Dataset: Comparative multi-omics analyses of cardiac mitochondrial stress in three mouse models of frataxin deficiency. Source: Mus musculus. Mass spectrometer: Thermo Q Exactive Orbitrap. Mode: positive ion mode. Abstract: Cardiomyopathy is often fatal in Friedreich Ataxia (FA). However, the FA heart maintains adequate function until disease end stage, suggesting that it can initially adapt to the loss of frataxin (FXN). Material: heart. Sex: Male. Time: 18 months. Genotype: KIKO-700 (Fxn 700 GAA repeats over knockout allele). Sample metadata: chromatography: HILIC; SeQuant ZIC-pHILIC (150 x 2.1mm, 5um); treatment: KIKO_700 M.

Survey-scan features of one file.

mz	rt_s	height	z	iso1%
223.997	469	7.0e4	-	-
284.071	469	4.6e4	-	-
414.077	469	4.4e4	-	-
300.033	469	4.3e4	-	-
326.083	469	4.1e4	-	-
343.061	469	3.8e4	-	-
398.100	469	3.1e4	-	-
232.049	470	1.8e5	-	-
194.023	470	1.5e5	-	-
289.053	470	1.3e5	-	-
194.085	470	9.0e4	-	-
151.058	470	7.4e4	-	-
262.069	470	6.9e4	-	-
392.095	470	6.8e4	-	-
359.038	470	5.6e4	-	-
337.056	470	5.5e4	-	-
157.134	470	4.8e4	-	-
151.056	470	4.1e4	-	-
295.058	470	3.9e4	-	-
288.093	470	3.4e4	-	-
314.009	470	3.4e4	-	-
145.134	470	2.8e4	-	-
224.113	471	2.8e5	1	10
311.035	471	1.5e5	-	-
248.027	471	8.4e4	-	-
204.134	471	8.0e4	-	-
196.081	471	6.7e4	-	-
322.081	471	3.6e4	-	-
367.031	471	3.1e4	-	-
188.092	471	2.7e4	-	-
254.031	472	1.3e5	-	-
202.015	472	6.7e4	-	-
352.012	472	5.9e4	-	-
273.076	472	5.6e4	-	-
336.034	472	4.7e4	-	-
184.145	472	2.9e4	-	-
196.035	472	2.9e4	-	-
101.071	474	1.0e5	-	-
103.123	474	6.6e4	-	-
174.039	474	5.1e4	-	-
168.066	474	4.9e4	-	-
117.114	474	3.3e4	-	-
188.128	475	6.6e4	-	-
134.071	475	3.4e4	-	-
203.103	475	3.4e4	-	-
132.138	475	3.2e4	-	-
153.077	475	3.1e4	-	-
141.066	476	1.5e5	-	-
160.108	476	2.9e4	-	-
165.103	476	2.7e4	-	-
152.057	478	9.8e4	-	-
243.060	478	9.8e4	-	-
201.052	478	7.5e4	-	-
268.113	478	3.5e4	-	-
150.078	479	5.1e4	-	-
141.048	480	6.4e4	-	-
353.051	480	6.1e4	-	-
330.060	480	4.7e4	-	-
372.187	480	4.3e4	-	-
272.197	480	4.2e4	-	-
259.123	480	3.8e4	-	-
303.073	480	3.0e4	-	-
114.070	480	2.9e4	-	-
302.974	480	2.8e4	-	-
282.120	481	2.6e5	1	14
200.122	481	2.0e5	-	-
129.102	481	1.0e5	-	-
266.094	481	5.2e4	-	-
198.124	481	4.7e4	-	-
283.096	481	2.7e4	-	-
244.112	483	3.8e5	1	12
252.016	483	2.1e5	-	-
302.117	483	6.3e4	-	-
323.003	483	5.2e4	-	-
353.001	483	4.9e4	-	-
195.012	483	4.5e4	-	-
133.072	483	2.7e4	-	-
339.133	484	5.5e4	-	-
197.961	484	3.1e4	-	-
80.948	484	2.7e4	-	-
236.038	485	2.4e5	1	11
135.003	485	1.5e5	-	-
193.119	485	1.4e5	-	-
160.133	485	1.3e5	-	-
292.992	485	1.2e5	-	-
205.105	485	1.2e5	-	-
253.086	485	9.8e4	-	-
277.015	485	7.8e4	-	-
307.025	485	6.3e4	-	-
369.029	485	5.1e4	-	-
145.072	485	5.0e4	-	-
311.041	485	4.9e4	-	-
344.985	485	3.4e4	-	-
180.066	485	3.4e4	-	-
357.250	485	3.3e4	-	-
282.026	485	3.2e4	-	-
224.979	485	3.1e4	-	-
275.068	485	2.7e4	-	-
383.012	486	7.2e4	-	-
252.066	486	4.6e4	-	-
398.989	486	4.4e4	-	-
368.979	486	4.0e4	-	-
327.018	486	3.3e4	-	-
328.002	488	4.2e4	-	-
250.981	488	3.2e4	-	-
373.322	488	3.0e4	-	-
113.107	489	2.1e5	-	-
166.108	489	2.1e5	-	-
120.102	489	1.8e5	-	-
155.082	489	7.7e4	-	-
230.034	489	6.8e4	-	-
183.092	489	5.2e4	-	-
238.987	489	3.8e4	-	-
269.081	489	3.4e4	-	-
143.082	490	9.3e4	-	-
234.133	491	4.6e4	-	-
131.082	492	1.4e5	-	-
182.118	492	1.1e5	-	-
211.039	492	6.1e4	-	-
189.124	492	5.8e4	-	-
172.133	492	4.3e4	-	-
94.065	494	2.7e5	-	-
146.165	494	2.6e5	-	-
215.223	494	1.3e5	-	-
223.075	494	7.6e4	-	-
217.119	494	5.7e4	-	-
112.087	494	4.0e4	-	-
174.076	494	3.7e4	-	-
228.098	494	3.6e4	-	-
129.139	494	3.5e4	-	-
287.041	494	2.8e4	-	-
187.108	495	2.1e5	1	10
257.074	495	1.5e5	-	-
216.123	495	1.3e5	-	-
206.046	495	8.2e4	-	-
257.097	495	8.1e4	-	-
273.049	495	4.4e4	-	-
229.174	495	4.3e4	-	-
238.036	495	3.6e4	-	-
114.070	495	3.0e4	-	-
241.145	495	2.9e4	-	-
147.113	496	2.9e5	-	-
246.095	496	2.6e5	-	-
265.060	496	9.6e4	-	-
171.077	496	7.9e4	-	-
249.082	496	7.4e4	-	-
193.144	496	3.4e4	-	-
215.139	497	1.9e5	-	-
118.082	497	9.6e4	-	-
118.082	497	8.0e4	-	-
158.165	497	6.9e4	-	-
165.114	497	6.5e4	-	-
212.128	497	5.6e4	-	-
213.124	497	5.6e4	-	-
132.077	497	2.9e4	-	-
339.071	497	2.8e4	-	-
189.074	499	3.2e5	-	-
263.085	499	1.6e5	1	16
203.223	499	1.4e5	-	-
116.065	499	8.7e4	-	-
320.040	499	6.2e4	-	-
336.121	499	4.6e4	-	-
304.062	499	4.2e4	-	-
305.135	499	3.6e4	-	-
228.028	499	3.4e4	-	-
170.100	499	3.3e4	-	-
147.077	499	3.3e4	-	-
114.063	499	3.1e4	-	-
128.046	499	3.0e4	-	-
301.143	499	2.8e4	-	-
241.103	500	2.6e5	1	12
279.063	500	2.1e5	-	-
257.081	500	1.8e5	-	-
162.050	500	9.0e4	-	-
109.076	500	5.8e4	-	-
240.066	500	5.8e4	-	-
298.150	500	5.6e4	-	-
119.060	500	3.9e4	-	-
238.086	500	3.9e4	-	-
168.123	500	3.3e4	-	-
333.134	500	3.1e4	-	-
167.090	500	3.0e4	-	-
301.106	501	1.2e5	-	-
190.108	501	9.4e4	-	-
277.090	501	9.1e4	-	-
314.139	501	7.2e4	-	-
176.165	501	6.0e4	-	-
268.113	501	5.7e4	-	-
353.100	501	4.6e4	-	-
119.016	501	4.5e4	-	-
315.141	501	4.3e4	-	-
245.149	501	4.2e4	-	-
268.061	501	3.9e4	-	-
128.082	501	3.4e4	-	-
394.180	501	3.2e4	-	-
235.081	501	2.9e4	-	-
192.074	502	3.6e5	1	12
159.113	502	2.4e5	-	-
186.088	502	1.5e5	-	-
250.051	502	6.8e4	-	-
171.090	502	6.3e4	-	-
331.118	502	6.1e4	-	-
286.033	502	5.3e4	-	-
327.158	502	4.9e4	-	-
386.160	502	4.9e4	-	-
201.124	502	4.8e4	-	-
370.182	502	4.7e4	-	-
136.112	502	4.5e4	-	-
267.134	502	3.9e4	-	-
172.116	502	3.7e4	-	-
111.092	502	3.6e4	-	-
372.198	502	3.5e4	-	-
255.091	502	3.0e4	-	-
408.142	502	3.0e4	-	-
188.092	502	2.9e4	-	-
130.061	502	2.8e4	-	-
312.123	504	1.6e5	1	30
152.071	504	1.3e5	-	-
103.087	504	7.0e4	-	-
214.057	504	6.2e4	-	-
258.083	504	4.1e4	-	-
392.164	504	3.9e4	-	-
323.088	504	3.4e4	-	-
263.137	504	3.0e4	-	-
318.024	504	2.7e4	-	-
205.119	505	2.8e5	-	-
198.087	505	9.2e4	-	-
334.105	505	7.4e4	-	-
315.093	505	5.0e4	-	-
242.152	505	4.4e4	-	-
337.122	505	4.0e4	-	-
147.055	505	4.0e4	-	-
322.055	506	3.1e5	1	9
234.077	506	3.0e5	-	-
157.097	506	2.1e5	-	-
174.149	506	1.6e5	-	-
214.039	506	1.6e5	-	-
241.080	506	1.5e5	-	-
277.047	506	1.4e5	-	-
347.108	506	1.1e5	-	-
277.137	506	6.2e4	-	-
392.149	506	6.1e4	-	-
340.146	506	5.7e4	-	-
134.081	506	5.4e4	-	-
332.077	506	4.3e4	-	-
170.082	506	3.7e4	-	-
329.102	506	3.5e4	-	-
156.102	506	3.3e4	-	-
259.190	506	3.3e4	-	-
335.107	506	2.9e4	-	-
358.217	506	2.9e4	-	-
75.055	506	2.8e4	-	-
219.098	507	3.2e5	-	-
239.088	507	3.1e5	1	14
164.092	507	1.0e5	-	-
261.070	507	8.6e4	-	-
310.108	507	6.7e4	-	-
198.061	507	5.8e4	-	-
116.079	507	4.6e4	-	-
137.059	507	3.6e4	-	-
423.094	507	3.1e4	-	-
168.102	508	2.6e5	1	13
258.040	508	1.1e5	-	-
164.067	508	1.0e5	-	-
104.102	508	6.4e4	-	-
329.129	508	5.8e4	-	-
116.064	508	5.7e4	-	-
354.170	508	5.6e4	-	-
135.055	508	4.7e4	-	-
688.156	508	4.5e4	-	-
274.060	508	4.0e4	-	-
112.076	508	3.8e4	-	-
172.170	508	3.7e4	-	-
190.050	508	3.6e4	-	-
296.042	508	3.6e4	-	-
263.061	508	3.1e4	-	-
175.108	510	1.6e5	-	-
231.171	510	6.2e4	-	-
183.025	510	5.7e4	-	-
182.093	510	4.8e4	-	-
175.023	510	4.1e4	-	-
140.034	510	3.9e4	-	-
220.043	510	3.6e4	-	-
302.121	510	3.3e4	-	-
113.035	510	3.1e4	-	-
261.088	511	2.1e5	-	-
262.128	511	1.3e5	-	-
122.547	511	6.2e4	-	-
181.020	511	5.7e4	-	-
139.087	511	5.6e4	-	-
102.034	511	5.0e4	-	-
299.066	511	4.2e4	-	-
242.062	511	4.1e4	-	-
139.998	511	3.3e4	-	-
157.061	511	3.3e4	-	-
171.138	511	3.0e4	-	-
104.130	511	2.8e4	-	-
140.046	511	2.8e4	-	-
280.139	512	2.9e5	-	-
207.078	512	1.7e5	-	-
243.184	512	9.8e4	-	-
98.975	512	7.4e4	-	-
148.114	512	5.4e4	-	-
318.080	512	4.3e4	-	-
245.043	512	3.8e4	-	-
229.119	512	3.7e4	-	-
292.071	512	3.6e4	-	-
244.129	512	3.2e4	-	-
105.104	513	1.7e5	-	-
270.202	513	1.4e5	-	-
147.048	513	7.2e4	-	-
283.070	513	5.8e4	-	-
123.040	513	3.4e4	-	-
295.045	513	3.2e4	-	-
324.087	513	3.0e4	-	-
229.140	515	2.2e5	1	11
104.992	515	1.5e5	-	-
229.174	515	1.4e5	-	-
184.003	515	1.1e5	-	-
229.180	515	7.3e4	-	-
267.111	515	3.6e4	-	-
202.056	515	3.3e4	-	-
76.076	515	2.8e4	-	-
332.254	516	3.6e5	-	-
104.110	516	2.8e5	-	-
164.074	516	9.1e4	-	-
253.067	516	4.8e4	-	-
235.067	516	4.6e4	-	-
307.063	516	3.3e4	-	-
373.322	516	3.2e4	-	-
106.046	516	3.0e4	-	-
124.024	517	1.5e5	-	-
141.066	517	1.4e5	-	-
142.086	517	1.1e5	-	-
226.048	517	1.0e5	-	-
269.044	517	7.5e4	-	-
218.034	517	5.0e4	-	-
153.102	517	4.3e4	-	-
209.079	517	4.1e4	-	-
294.094	517	3.9e4	-	-
180.069	517	3.6e4	-	-
126.022	517	3.6e4	-	-
310.071	517	3.4e4	-	-
198.168	517	3.4e4	-	-
325.019	517	3.3e4	-	-
324.042	517	2.8e4	-	-
225.030	518	3.4e5	1	8
199.039	518	2.3e5	-	-
281.030	518	1.4e5	-	-
190.144	518	1.1e5	-	-
158.013	518	5.7e4	-	-
223.052	518	5.6e4	-	-
265.956	518	5.2e4	-	-
260.044	518	5.1e4	-	-
201.027	518	4.5e4	-	-
143.118	518	4.1e4	-	-
294.001	518	3.9e4	-	-
333.062	518	3.7e4	-	-
127.062	518	3.2e4	-	-
200.034	518	2.9e4	-	-
317.085	518	2.7e4	-	-
104.112	520	2.3e5	-	-
339.018	520	1.9e5	-	-
124.076	520	1.4e5	-	-
239.019	520	1.3e5	-	-
297.007	520	9.3e4	-	-
333.258	520	6.1e4	-	-
369.213	520	5.2e4	-	-
242.115	520	4.9e4	-	-
238.987	520	4.0e4	-	-
159.100	520	3.9e4	-	-
223.042	520	3.8e4	-	-
186.043	520	3.2e4	-	-
196.035	520	3.0e4	-	-
306.983	520	2.9e4	-	-
341.992	520	2.9e4	-	-
185.022	521	1.9e5	-	-
197.059	521	1.5e5	-	-
323.040	521	1.3e5	-	-
322.006	521	5.4e4	-	-
358.217	521	4.6e4	-	-
189.087	521	4.6e4	-	-
208.025	521	4.2e4	-	-
229.062	521	4.1e4	-	-
265.052	521	4.0e4	-	-
404.993	521	3.1e4	-	-
183.062	522	1.9e5	-	-
72.081	522	9.7e4	-	-
224.088	522	9.2e4	-	-
364.017	522	8.6e4	-	-
297.991	522	8.5e4	-	-
254.996	522	7.6e4	-	-
329.007	522	6.8e4	-	-
266.006	522	6.7e4	-	-
536.166	522	5.4e4	-	-
223.008	522	5.3e4	-	-
382.969	522	4.6e4	-	-
338.968	522	4.5e4	-	-
179.054	522	4.5e4	-	-
457.302	522	4.4e4	-	-
